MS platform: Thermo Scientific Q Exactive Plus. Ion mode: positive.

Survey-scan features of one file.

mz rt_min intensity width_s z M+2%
337.160 0.85 1.2e6 6 - -
290.171 0.85 1.2e6 2 - -
317.183 0.85 1.2e6 2 - -
269.088 0.85 1.2e6 2 - -
306.166 0.85 1.2e6 3 - -
365.191 0.85 1.2e6 2 - -
422.213 0.85 1.1e6 2 - -
377.192 0.85 1.1e6 3 - -
300.119 0.85 1.1e6 3 - -
314.123 0.85 1.1e6 4 - -
271.081 0.85 1.1e6 5 - -
283.140 0.85 1.0e6 5 - -
129.102 0.85 9.9e5 2 - -
298.114 0.85 9.5e5 3 - -
376.171 0.85 9.2e5 2 - -
384.187 0.85 7.8e5 4 - -
133.049 0.85 6.4e5 4 - -
249.054 0.86 3.6e6 4 - -
294.154 0.86 3.2e6 5 - -
297.108 0.86 2.2e6 4 - -
359.090 0.89 1.1e6 5 - -
233.063 0.89 5.0e5 5 - -
132.095 0.89 4.4e5 4 - -
173.078 0.90 3.5e6 5 - -
279.134 0.90 1.9e6 7 - -
189.052 0.90 8.2e5 5 - -
188.055 0.90 4.1e5 3 - -
187.057 0.91 2.9e6 5 - -
151.096 0.91 2.8e6 5 - -
408.197 0.91 2.8e6 5 1 -
316.684 0.91 2.2e6 8 - -
127.050 0.91 9.1e5 7 - -
168.123 0.91 7.7e5 5 - -
196.154 0.91 6.2e5 5 - -
332.181 0.91 4.1e5 7 - -
101.023 0.93 1.2e6 5 - -
203.032 0.93 6.5e5 5 - -
182.102 0.93 5.7e5 4 - -
165.076 0.93 5.7e5 5 - -
247.111 0.93 4.6e5 6 - -
